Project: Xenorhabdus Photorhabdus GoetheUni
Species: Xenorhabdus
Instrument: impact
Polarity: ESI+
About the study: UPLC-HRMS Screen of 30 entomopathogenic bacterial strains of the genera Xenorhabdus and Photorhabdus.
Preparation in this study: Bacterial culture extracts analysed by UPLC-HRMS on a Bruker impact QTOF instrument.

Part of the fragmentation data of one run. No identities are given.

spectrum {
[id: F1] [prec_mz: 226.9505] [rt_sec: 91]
"158.964","100";
"102.126","19";
"119.058","11";
"224.238","11";
"96.861","10";
"97.065","10";
"145.085","10";
"149.012","10";
"189.115","10";
"163.123","7";
"108.992","6"
}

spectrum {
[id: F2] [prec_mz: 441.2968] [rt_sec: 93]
"441.297","100";
"230.114","21";
"315.156","10";
"157.081","7";
"185.078","6";
"213.086","4";
"316.158","3";
"369.214","3";
"158.089","3";
"185.110","3";
"158.965","2";
"310.141","2";
"370.218","2";
"169.134","2";
"337.216","2";
"357.210","2";
"231.115","2";
"339.196","2";
"212.977","1";
"220.180","1";
"197.128","1";
"348.042","1";
"437.229","1";
"175.957","1";
"203.142","1";
"211.105","1";
"244.132","1";
"245.845","1"
}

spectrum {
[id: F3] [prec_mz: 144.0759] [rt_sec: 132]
"144.079","100";
"115.053","91";
"117.056","54";
"117.067","39";
"142.064","15";
"127.053","12";
"116.057","11";
"128.049","10";
"103.052","5";
"118.062","5";
"129.054","4";
"105.043","3";
"102.044","3";
"101.037","2";
"126.045","2";
"104.048","2";
"95.047","2";
"141.056","1";
"140.048","1"
}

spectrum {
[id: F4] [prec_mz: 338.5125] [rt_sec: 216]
"244.165","100";
"244.128","73";
"110.069","47";
"143.117","44";
"147.112","31";
"129.100","27";
"240.126","27";
"147.075","21";
"171.113","19";
"312.151","19";
"274.155","18";
"245.128","16";
"245.149","15";
"226.128","15";
"104.051","15";
"266.163","13";
"120.081","13";
"184.108","13";
"313.185","13";
"217.133","12";
"245.170","12";
"226.153","12";
"298.155","10";
"233.129","10";
"116.070","8";
"322.845","7";
"241.131","7";
"246.133","7"
}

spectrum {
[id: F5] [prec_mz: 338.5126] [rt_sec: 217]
"244.165","100";
"244.128","82";
"143.117","54";
"110.069","46";
"129.101","35";
"240.127","28";
"147.112","27";
"104.051","22";
"171.113","21";
"298.154","20";
"226.129","20";
"245.129","19";
"130.084","18";
"261.124","17";
"226.153","16";
"233.130","16";
"312.150","15";
"274.153","13";
"245.169","13";
"184.108","12";
"250.130","12";
"217.132","11";
"245.146","11";
"120.079","10";
"116.068","10";
"130.104","10";
"198.105","10";
"147.075","10"
}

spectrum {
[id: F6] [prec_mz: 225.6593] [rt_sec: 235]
"181.075","100";
"199.086","34";
"154.064","32";
"105.068","16";
"182.079","12";
"130.065","9";
"103.052","6";
"200.086","6";
"144.080","6";
"95.058","5";
"110.096","5";
"121.064","5";
"127.051","4";
"179.061","4";
"112.085","4";
"104.047","3";
"128.049","3";
"95.084","3";
"119.048","3";
"120.055","3";
"155.060","3";
"95.048","3";
"141.957","3";
"114.102","3";
"118.062","3";
"209.072","3";
"180.069","3";
"117.068","2"
}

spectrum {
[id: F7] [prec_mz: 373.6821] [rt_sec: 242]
"244.165","100";
"167.081","84";
"195.076","71";
"217.133","37";
"147.112","34";
"129.101","27";
"130.084","26";
"259.075","20";
"120.079","15";
"264.134","14";
"178.051","12";
"226.153","11";
"168.085","10";
"245.169","10";
"218.135","10";
"139.086","10";
"176.038","9";
"245.128","9";
"110.070","9";
"211.143","8";
"130.103","7";
"148.042","7";
"341.681","7";
"342.183","6";
"196.078","5";
"116.067","5";
"185.079","5";
"183.147","5"
}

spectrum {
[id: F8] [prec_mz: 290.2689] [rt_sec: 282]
"116.069","100";
"110.070","84";
"251.150","52";
"223.155","42";
"178.134","9";
"252.152","8";
"117.072","7";
"111.072","6";
"224.158","5";
"138.065","4";
"183.149","4";
"217.149","3";
"95.083","2";
"206.128","2";
"161.107","2";
"109.099","2";
"211.144","2";
"120.079","1";
"124.073","1";
"179.135","1";
"229.153","1";
"97.099","1";
"278.919","1";
"107.084","1";
"253.156","1";
"234.126","1";
"155.092","1";
"287.186","1"
}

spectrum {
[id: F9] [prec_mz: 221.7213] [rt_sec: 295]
"139.085","100";
"95.083","28";
"110.059","24";
"109.099","20";
"124.074","12";
"96.079","8";
"97.099","7";
"140.088","7";
"96.042","7";
"105.069","5";
"142.084","5";
"111.090","5";
"119.047","5";
"121.100","4";
"107.085","4";
"98.058","4";
"109.063","3";
"100.074","3";
"121.070","3";
"175.088","3";
"137.071","3";
"177.100","3";
"165.053","2";
"147.088","2";
"154.158","2";
"122.060","2";
"131.066","2";
"133.100","2"
}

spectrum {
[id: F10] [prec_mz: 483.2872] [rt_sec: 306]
"215.139","100";
"211.144","12";
"216.142","11";
"474.282","10";
"183.149","9";
"316.186","8";
"417.740","6";
"308.196","6";
"483.288","5";
"474.780","5";
"409.242","4";
"376.221","3";
"480.444","3";
"424.748","3";
"421.280","3";
"367.214","3";
"391.234","3";
"126.053","2";
"257.750","2";
"418.239","2";
"317.191","2";
"316.692","2";
"169.133","2";
"415.744","2";
"230.112","2";
"367.717","2";
"101.069","2";
"479.457","2"
}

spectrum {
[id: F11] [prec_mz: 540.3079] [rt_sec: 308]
"215.139","100";
"200.139","57";
"228.134","27";
"417.740","12";
"316.186","10";
"216.142","10";
"426.745","9";
"308.196","7";
"201.142","6";
"537.302","5";
"183.112","5";
"418.240","5";
"155.117","4";
"409.243","4";
"540.308","4";
"427.247","3";
"325.187","3";
"229.138","3";
"326.205","2";
"531.304","2";
"391.232","2";
"317.189","2";
"359.200","2";
"538.306","2";
"418.742","2";
"519.293","2";
"368.206","2";
"141.101","2"
}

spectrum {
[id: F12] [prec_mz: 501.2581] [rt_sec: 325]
"230.113","100";
"116.069","16";
"231.116","9";
"213.087","8";
"337.223","8";
"365.218","6";
"136.075","5";
"261.123","4";
"501.258","4";
"133.059","3";
"183.149","3";
"173.129","3";
"252.135","3";
"233.128","3";
"155.081","3";
"215.139","3";
"120.079","2";
"245.128","2";
"408.192","2";
"330.162","2";
"212.103","2";
"435.232","2";
"229.154","2";
"338.227","2";
"484.292","2";
"340.162","1";
"400.718","1";
"476.255","1"
}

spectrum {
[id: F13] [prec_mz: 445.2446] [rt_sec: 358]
"136.074","100";
"235.144","100";
"229.154","93";
"383.228","88";
"263.138","45";
"399.202","42";
"245.128","37";
"217.133","28";
"286.175","27";
"155.080","20";
"384.231","17";
"236.147","13";
"230.157","11";
"400.206","10";
"314.179","9";
"360.191","8";
"137.077","8";
"264.142","7";
"127.085","7";
"246.131","6";
"337.222","6";
"287.178","5";
"252.134","4";
"120.079","4";
"445.244","4";
"371.207","4";
"302.149","4";
"218.137","4"
}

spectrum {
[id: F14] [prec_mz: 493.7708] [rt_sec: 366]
"116.069","100";
"365.217","20";
"235.144","18";
"136.075","17";
"337.222","15";
"229.154","13";
"263.139","13";
"399.201","11";
"480.281","10";
"217.132","9";
"379.699","9";
"245.126","8";
"252.134","7";
"422.242","6";
"383.228","5";
"117.071","5";
"155.080","5";
"418.320","4";
"400.205","4";
"380.197","4";
"362.707","4";
"436.239","4";
"183.148","4";
"338.310","4";
"366.219","3";
"360.190","3";
"199.145","3";
"240.170","3"
}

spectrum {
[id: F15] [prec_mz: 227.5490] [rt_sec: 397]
"190.032","100";
"120.043","29";
"95.058","26";
"101.004","23";
"114.036","22";
"183.059","18";
"178.032","16";
"173.070","12";
"165.049","11";
"180.047","8";
"196.043","8";
"191.037","7";
"142.030","7";
"161.071","7";
"137.004","6";
"199.035","6";
"113.027","6";
"217.047","5";
"139.033","5";
"95.083","5";
"99.012","5";
"100.020","5";
"112.020","5";
"179.037","4";
"153.047","4";
"127.031","4";
"138.034","4";
"192.027","4"
}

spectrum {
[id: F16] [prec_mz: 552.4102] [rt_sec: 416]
"427.317","100";
"214.161","76";
"213.159","67";
"426.313","56";
"313.231","48";
"185.165","38";
"314.234","38";
"186.168","31";
"428.320","27";
"196.133","25";
"229.155","22";
"215.165","20";
"129.102","20";
"312.228","18";
"236.184","13";
"187.170","13";
"230.114","13";
"326.245","12";
"425.312","12";
"116.069","12";
"142.086","10";
"211.145","9";
"359.160","7";
"552.414","7";
"315.234","7";
"170.082","7";
"439.329","6";
"141.103","6"
}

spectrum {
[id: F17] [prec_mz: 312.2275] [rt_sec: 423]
"171.150","100";
"95.084","32";
"105.068","30";
"129.101","26";
"114.090","25";
"172.151","22";
"199.145","19";
"173.071","18";
"144.079","17";
"130.064","13";
"107.047","11";
"142.088","11";
"159.066","10";
"124.074","10";
"146.058","9";
"277.216","9";
"190.031","8";
"144.046","8";
"137.004","8";
"162.053","8";
"158.059","8";
"151.086","8";
"145.083","8";
"114.034","7";
"120.078","7";
"133.102","7";
"312.229","7";
"177.098","7"
}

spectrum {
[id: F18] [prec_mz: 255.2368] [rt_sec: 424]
"105.068","100";
"107.047","50";
"122.095","43";
"135.042","11";
"95.084","8";
"234.224","7";
"106.071","7";
"129.100","5";
"252.231","5";
"133.099","4";
"97.099","4";
"109.100","4";
"235.204","3";
"107.084","3";
"123.099","3";
"217.195","3";
"103.054","3";
"163.148","3";
"144.078","3";
"123.117","3";
"210.221","3";
"108.050","3";
"96.087","2";
"125.095","2";
"137.095","2";
"203.076","2";
"134.085","2";
"178.029","2"
}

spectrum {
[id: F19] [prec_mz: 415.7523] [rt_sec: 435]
"415.752","100";
"149.022","33";
"127.148","27";
"411.503","26";
"129.102","22";
"411.752","22";
"295.059","19";
"411.249","18";
"190.030","15";
"412.345","14";
"293.175","12";
"355.951","8";
"406.235","8";
"229.156","7";
"275.164","7";
"250.269","7";
"357.899","7";
"408.972","7";
"410.803","7";
"413.345","7";
"413.652","7";
"130.105","7";
"407.495","6";
"414.228","6";
"351.200","6";
"387.320","6";
"401.493","6";
"409.985","6"
}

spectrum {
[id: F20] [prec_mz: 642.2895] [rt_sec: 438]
"312.227","100";
"425.311","79";
"159.091","60";
"120.079","53";
"213.159","47";
"524.381","33";
"274.118","32";
"276.135","31";
"326.243","30";
"259.108","28";
"185.163","26";
"597.199","24";
"411.297","23";
"313.230","19";
"196.132","19";
"175.087","19";
"292.131","18";
"334.154","16";
"349.155","15";
"350.153","15";
"525.384","14";
"202.085","12";
"199.144","12";
"603.214","11";
"171.148","11";
"229.154","10";
"306.158","9";
"275.118","9"
}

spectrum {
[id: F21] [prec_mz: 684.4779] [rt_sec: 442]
"312.227","100";
"524.379","26";
"326.244","25";
"411.296","22";
"213.160","22";
"298.211","18";
"313.231","13";
"199.144","12";
"171.149","11";
"525.383","8";
"412.300","7";
"425.313","7";
"274.190","7";
"114.090","5";
"142.086","4";
"229.155","3";
"196.131","3";
"426.313","3";
"185.165","3";
"299.215","3";
"133.084","2";
"327.245","2";
"250.177","2";
"441.291","2";
"295.203","2";
"314.232","2";
"355.196","2";
"129.102","1"
}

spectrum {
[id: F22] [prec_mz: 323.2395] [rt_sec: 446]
"323.239","100";
"213.159","8";
"185.165","8";
"317.898","7";
"95.084","6";
"314.204","6";
"285.279","5";
"100.109","5";
"157.096","4";
"318.228","4";
"301.194","4";
"319.792","3";
"202.190","3";
"321.240","3";
"311.749","3";
"319.275","2";
"190.032","2";
"261.964","2";
"298.130","2";
"96.088","2";
"105.067","2";
"109.101","2"
}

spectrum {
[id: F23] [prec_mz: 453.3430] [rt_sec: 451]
"129.100","100";
"280.140","84";
"120.080","73";
"170.081","60";
"95.085","60";
"144.080","56";
"453.340","50";
"451.262","46";
"130.104","45";
"190.033","45";
"102.065","44";
"239.177","44";
"133.083","43";
"214.161","43";
"340.262","43";
"109.100","39";
"157.133","39";
"419.255","39";
"112.075","37";
"130.065","37";
"116.069","36";
"151.085","36";
"267.173","36";
"147.115","33";
"223.143","32";
"449.339","32";
"310.119","31";
"153.083","31"
}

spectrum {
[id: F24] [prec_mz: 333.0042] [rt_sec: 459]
"213.159","100";
"185.164","63";
"199.162","48";
"105.068","35";
"129.100","34";
"284.233","31";
"312.228","30";
"326.243","27";
"114.090","15";
"190.033","15";
"182.116","14";
"150.129","12";
"143.121","11";
"186.167","11";
"214.162","10";
"100.074","9";
"235.181","9";
"327.247","8";
"313.232","8";
"122.095","7";
"295.055","7";
"95.084","7";
"184.078","6";
"196.132","6";
"114.035","5";
"192.029","5";
"144.079","5";
"191.036","5"
}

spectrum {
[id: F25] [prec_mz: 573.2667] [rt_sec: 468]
"326.244","100";
"213.159","82";
"340.259","62";
"227.176","36";
"453.343","35";
"185.164","30";
"327.245","30";
"573.269","30";
"177.112","27";
"133.085","26";
"199.180","26";
"245.185","23";
"570.421","20";
"102.066","19";
"146.092","18";
"341.266","15";
"454.348","15";
"100.110","13";
"439.330","12";
"142.086","11";
"131.067","10";
"124.079","10";
"109.073","10";
"228.180","9";
"117.089","9";
"196.135","8";
"158.091","8";
"175.114","8"
}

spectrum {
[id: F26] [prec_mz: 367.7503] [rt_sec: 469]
"326.244","100";
"196.132","70";
"185.165","45";
"213.160","44";
"114.090","35";
"142.085","31";
"144.081","20";
"158.061","19";
"100.074","16";
"146.058","13";
"129.101","11";
"359.805","11";
"95.083","10";
"160.076","10";
"206.150","9";
"296.172","9";
"174.053","9";
"142.063","8";
"120.078","8";
"130.065","8";
"102.090","7";
"123.117","7";
"327.247","7";
"176.071","7";
"177.102","7";
"171.112","7";
"284.296","6";
"183.091","6"
}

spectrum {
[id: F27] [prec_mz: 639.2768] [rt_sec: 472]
"276.134","100";
"120.079","92";
"259.107","62";
"159.091","44";
"349.154","40";
"423.202","38";
"624.281","30";
"334.154","27";
"202.086","22";
"306.159","20";
"175.087","20";
"321.160","17";
"277.136","16";
"596.287","12";
"231.112","10";
"625.285","10";
"260.111","8";
"424.205","8";
"144.080","8";
"132.079","7";
"350.157","7";
"121.083","7";
"174.091","6";
"335.157","6";
"170.060","5";
"303.148","5";
"187.086","5";
"291.133","5"
}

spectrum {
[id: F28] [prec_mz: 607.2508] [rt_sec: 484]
"607.252","100";
"133.085","16";
"120.079","11";
"124.079","7";
"102.065","6";
"343.144","5";
"177.112","4";
"406.173","4";
"146.092","3";
"109.074","3";
"121.083","3";
"563.225","3";
"237.124","3";
"238.127","3";
"490.211","3";
"129.090","3";
"350.156","3";
"202.086","2";
"131.088","2";
"191.127","2";
"117.090","2";
"349.152","2";
"153.100","2";
"168.107","2";
"586.272","2";
"432.152","2";
"178.118","1";
"103.074","1"
}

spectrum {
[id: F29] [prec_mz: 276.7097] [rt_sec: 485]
"204.047","100";
"150.129","74";
"144.078","61";
"109.099","43";
"240.269","43";
"213.158","41";
"247.221","41";
"149.130","40";
"95.083","39";
"190.030","35";
"142.088","29";
"196.131","28";
"201.047","26";
"214.167","26";
"120.042","25";
"123.115","24";
"185.167","23";
"230.881","23";
"267.753","23";
"158.171","22";
"241.265","22";
"167.917","22";
"250.198","22";
"123.079","22";
"205.055","22";
"151.111","21";
"167.012","21";
"105.070","20"
}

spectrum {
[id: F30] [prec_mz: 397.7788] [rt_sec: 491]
"144.080","100";
"129.100","92";
"326.241","92";
"190.032","89";
"238.096","73";
"185.164","68";
"120.076","61";
"105.071","60";
"288.158","57";
"130.062","53";
"126.092","50";
"142.083","50";
"279.771","49";
"139.085","47";
"279.236","46";
"304.673","46";
"178.031","44";
"109.112","44";
"187.145","43";
"169.002","40";
"318.081","40";
"155.060","39";
"157.058","39";
"165.096","39";
"370.252","39";
"95.083","38";
"109.099","38";
"157.083","38"
}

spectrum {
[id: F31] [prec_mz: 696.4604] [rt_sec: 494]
"133.085","100";
"102.066","56";
"177.111","50";
"124.080","40";
"696.468","38";
"131.087","29";
"146.092","27";
"227.174","25";
"109.073","24";
"286.175","23";
"411.297","22";
"147.099","21";
"357.213","21";
"131.070","17";
"339.203","16";
"173.117","16";
"583.386","16";
"678.449","15";
"470.296","15";
"103.073","14";
"298.212","14";
"117.089","13";
"101.058","13";
"350.183","13";
"471.298","12";
"340.260","12";
"494.326","12";
"452.284","12"
}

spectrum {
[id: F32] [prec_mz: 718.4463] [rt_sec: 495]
"133.085","100";
"177.112","55";
"718.447","52";
"124.079","37";
"129.089","30";
"102.064","30";
"147.100","23";
"131.087","23";
"153.100","22";
"191.127","21";
"101.058","17";
"235.155","13";
"279.179","13";
"109.073","13";
"117.089","12";
"131.070","12";
"173.116","12";
"168.105","11";
"221.138","11";
"265.165","11";
"175.114","11";
"151.084","10";
"103.074","10";
"190.120","10";
"138.093","10";
"173.099","10";
"229.151","10";
"160.109","9"
}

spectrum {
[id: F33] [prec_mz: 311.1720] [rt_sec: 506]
"144.079","100";
"95.083","64";
"105.068","46";
"190.032","41";
"121.100","33";
"139.032","25";
"311.174","25";
"145.083","24";
"107.965","21";
"119.085","19";
"120.043","19";
"181.032","19";
"173.073","19";
"191.044","18";
"109.100","17";
"143.041","15";
"185.072","15";
"249.121","14";
"130.062","14";
"148.074","13";
"96.937","13";
"99.054","13";
"265.739","13";
"179.180","13";
"130.976","12";
"138.037","12";
"210.119","12";
"251.244","12"
}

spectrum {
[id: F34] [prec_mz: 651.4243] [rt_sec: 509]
"133.084","100";
"177.112","57";
"124.079","41";
"102.066","38";
"109.074","29";
"146.093","29";
"131.088","27";
"153.101","26";
"191.127","19";
"103.073","18";
"129.090","14";
"147.099","10";
"131.069","9";
"168.106","9";
"197.128","9";
"101.057","9";
"175.115","8";
"221.139","8";
"116.080","8";
"134.089","7";
"190.120","7";
"160.109","7";
"173.118","6";
"131.105","6";
"178.114","5";
"235.152","5";
"182.123","5";
"117.090","5"
}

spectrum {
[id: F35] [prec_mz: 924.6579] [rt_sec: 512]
"326.243","100";
"439.328","64";
"327.247","25";
"440.330","19";
"213.158","10";
"196.133","9";
"651.480","9";
"142.084","6";
"652.483","5";
"764.563","5";
"552.409","4";
"227.174","4";
"185.163","3";
"328.249","3";
"765.569","3";
"553.413","2";
"295.201","2";
"441.333","2";
"133.084","2";
"197.135","2";
"296.201","2";
"653.481","2";
"538.398","1";
"326.321","1";
"214.164","1";
"107.965","1";
"439.386","1";
"266.859","1"
}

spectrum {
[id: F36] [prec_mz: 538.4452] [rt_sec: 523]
"538.446","100";
"133.084","25";
"102.066","13";
"124.079","11";
"177.111","10";
"439.393","10";
"109.074","9";
"131.086","8";
"121.100","8";
"95.083","6";
"457.403","5";
"147.100","5";
"109.100","5";
"103.073","5";
"175.114","5";
"146.092","4";
"191.127","4";
"135.114","4";
"153.100","4";
"129.088","4";
"147.114","3";
"168.107","3";
"137.131","3";
"173.116","3";
"123.115","3";
"163.148","3";
"159.117","3";
"107.083","3"
}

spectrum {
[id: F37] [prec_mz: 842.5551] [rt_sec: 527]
"119.084","100";
"415.211","56";
"135.079","38";
"281.138","17";
"416.214","10";
"120.087","7";
"129.053","5";
"147.063","5";
"398.265","3";
"432.238","3";
"111.043","2";
"136.083","2";
"511.350","2";
"133.063","2";
"107.084","2";
"282.141","2";
"267.170","2";
"295.117","2";
"133.085","1";
"624.434","1";
"512.350","1";
"527.343","1"
}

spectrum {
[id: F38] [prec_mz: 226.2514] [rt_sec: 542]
"105.068","100";
"119.047","86";
"97.968","85";
"130.066","81";
"118.939","77";
"144.079","73";
"226.253","72";
"132.043","63";
"132.079","44";
"155.061","44";
"125.069","43";
"137.963","43";
"115.053","41";
"117.067","41";
"117.055","39";
"96.933","38";
"124.964","38";
"179.086","38";
"121.077","37";
"122.069","37";
"145.926","34";
"189.104","34";
"97.064","33";
"99.021","33";
"104.048","33";
"181.098","33";
"147.043","31";
"128.935","30"
}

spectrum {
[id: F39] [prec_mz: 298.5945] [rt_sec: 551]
"144.079","100";
"190.032","19";
"145.083","11";
"143.072","8";
"117.067","6";
"256.057","6";
"120.043","4";
"191.035","4";
"178.032","4";
"114.036","3";
"231.058","3";
"173.071","2";
"139.031","2";
"118.032","2";
"180.047","2";
"155.993","2";
"115.054","2";
"155.059","2";
"295.056","2";
"127.053","2";
"128.049","2";
"142.031","2";
"211.035","2";
"150.038","1";
"236.085","1";
"138.035","1";
"95.058","1";
"101.003","1"
}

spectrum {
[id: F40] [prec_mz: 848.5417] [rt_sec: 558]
"848.545","100";
"497.333","7";
"384.248","6";
"498.336","4";
"610.421","4";
"253.154","3";
"271.166","3";
"385.253","3";
"611.419","2";
"804.517","2";
"356.252","2";
"724.505","2";
"723.493","1";
"254.158","1";
"846.533","1";
"133.084","1";
"649.422","1";
"227.173","1";
"267.169","1";
"650.432","1";
"830.542","1";
"272.164","1";
"612.420","1";
"499.344","1";
"578.386","1";
"343.132","1";
"437.195","1";
"386.257","1"
}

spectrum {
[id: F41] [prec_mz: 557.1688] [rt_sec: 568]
"326.243","100";
"133.084","86";
"213.159","59";
"177.110","53";
"109.073","46";
"538.397","42";
"439.327","41";
"295.058","41";
"539.162","37";
"147.100","33";
"227.175","29";
"327.246","28";
"102.066","27";
"557.167","26";
"124.079","23";
"425.310","22";
"116.083","21";
"191.127","20";
"333.019","19";
"360.116","17";
"178.114","17";
"553.342","17";
"411.333","16";
"214.161","15";
"190.033","15";
"103.073","14";
"185.117","14";
"182.124","14"
}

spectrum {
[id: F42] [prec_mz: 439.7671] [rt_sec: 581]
"439.767","100";
"417.753","19";
"430.763","9";
"418.255","8";
"357.144","7";
"299.255","6";
"431.262","4";
"408.748","4";
"333.198","2";
"418.755","2";
"298.183","2";
"300.259","2";
"422.257","2";
"432.267","2";
"409.254","2";
"410.250","2";
"104.069","2";
"333.702","2";
"107.966","2";
"355.152","1";
"409.749","1";
"311.978","1";
"375.210","1";
"396.698","1";
"385.286","1";
"431.769","1";
"419.258","1";
"410.753","1"
}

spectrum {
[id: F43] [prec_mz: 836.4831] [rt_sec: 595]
"398.265","100";
"608.376","78";
"511.348","54";
"836.484","49";
"609.383","44";
"509.367","32";
"285.184","31";
"381.219","29";
"624.432","25";
"411.301","22";
"371.163","21";
"132.988","20";
"278.186","19";
"357.154","19";
"496.301","19";
"109.077","19";
"407.933","19";
"227.177","18";
"249.168","18";
"666.405","18";
"550.383","18";
"267.175","18";
"441.295","18";
"254.153","17";
"133.085","17";
"229.168","17";
"289.081","17";
"623.041","16"
}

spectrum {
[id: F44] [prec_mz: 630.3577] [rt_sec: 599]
"630.362","100";
"626.351","79";
"133.084","63";
"101.058","37";
"627.353","31";
"102.066","26";
"103.073","25";
"134.088","25";
"147.100","25";
"191.129","25";
"124.077","22";
"233.804","22";
"374.244","22";
"243.124","18";
"487.325","18";
"155.083","17";
"606.356","16";
"303.169","16";
"586.387","16";
"599.944","16";
"221.122","16";
"140.144","16";
"215.131","16";
"226.145","14";
"116.079","14";
"187.780","14";
"220.149","14";
"151.090","14"
}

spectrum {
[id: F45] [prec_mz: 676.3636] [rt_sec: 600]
"630.359","100";
"608.379","33";
"631.364","31";
"609.381","14";
"133.084","4";
"632.365","3";
"610.379","3";
"365.020","2";
"191.128","2";
"147.101","2";
"633.367","2";
"177.112","1";
"496.253","1";
"215.130","1"
}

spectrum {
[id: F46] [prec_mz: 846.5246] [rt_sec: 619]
"846.534","100";
"401.239","75";
"487.231","44";
"779.484","38";
"492.306","20";
"405.239","18";
"340.250","16";
"563.336","16";
"402.240","15";
"493.254","15";
"158.045","15";
"175.129","14";
"542.351","13";
"380.254","13";
"490.016","13";
"493.354","12";
"131.086","12";
"196.134","12";
"117.091","11";
"357.268","11";
"675.004","11";
"543.207","11";
"844.501","11";
"418.237","11";
"759.487","10";
"339.192","10";
"413.214","10";
"492.342","10"
}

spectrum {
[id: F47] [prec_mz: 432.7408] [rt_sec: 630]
"432.740","100";
"373.219","71";
"374.219","57";
"316.677","42";
"373.721","30";
"95.083","30";
"317.677","28";
"317.177","27";
"375.216","24";
"374.722","21";
"318.177","14";
"318.675","14";
"422.734","13";
"239.176","12";
"375.716","12";
"364.212","8";
"409.174","7";
"409.238","7";
"408.740","7";
"396.225","6";
"388.214","6";
"196.133","6";
"365.217","6";
"326.683","6";
"307.670","6";
"383.224","6";
"267.171","5";
"387.218","5"
}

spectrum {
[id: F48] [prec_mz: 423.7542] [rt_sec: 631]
"423.754","100";
"388.235","45";
"388.736","15";
"365.231","11";
"331.693","10";
"332.194","9";
"309.190","5";
"367.710","5";
"308.691","4";
"379.230","4";
"389.239","4";
"365.735","4";
"414.751","3";
"332.695","3";
"368.211","3";
"95.083","2";
"317.696","2";
"379.733","2";
"415.251","2";
"390.237","2";
"318.199","2";
"322.688","1";
"389.737","1";
"261.157","1";
"366.230","1";
"344.704","1";
"401.740","1";
"322.196","1"
}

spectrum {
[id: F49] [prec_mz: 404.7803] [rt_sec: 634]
"267.170","100";
"95.084","86";
"203.138","76";
"227.175","55";
"298.212","50";
"196.132","49";
"380.254","48";
"185.128","41";
"398.265","38";
"316.223","28";
"239.175","24";
"268.172","23";
"199.181","23";
"157.132","23";
"271.200","20";
"387.258","20";
"168.138","19";
"340.258","18";
"381.256","16";
"204.143","13";
"285.180","12";
"311.207","10";
"284.196","9";
"399.267","9";
"397.281","9";
"299.214","8";
"197.134","8";
"348.237","8"
}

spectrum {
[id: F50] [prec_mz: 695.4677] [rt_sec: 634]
"395.276","100";
"424.282","37";
"600.472","35";
"396.280","35";
"311.195","34";
"133.084","28";
"393.343","24";
"177.114","23";
"693.462","19";
"191.786","17";
"397.271","14";
"397.297","14";
"191.125","13";
"257.247","13";
"424.755","12";
"559.407","12";
"552.331","12";
"365.216","11";
"425.284","11";
"543.022","11";
"272.304","11";
"337.204","11";
"652.115","11";
"138.095","11";
"395.209","11";
"411.297","11";
"175.989","10";
"312.220","10"
}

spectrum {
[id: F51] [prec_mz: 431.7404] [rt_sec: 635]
"431.740","100";
"316.678","45";
"373.220","39";
"374.220","32";
"408.736","20";
"374.719","16";
"157.082","13";
"317.179","12";
"318.678","11";
"318.178","11";
"375.694","11";
"196.131","11";
"375.218","11";
"95.085","9";
"203.141","9";
"396.224","9";
"327.679","9";
"267.171","8";
"422.736","8";
"373.726","8";
"239.175","8";
"372.723","7";
"317.679","7";
"301.142","7";
"320.254","7";
"409.738","7";
"389.220","7";
"303.672","7"
}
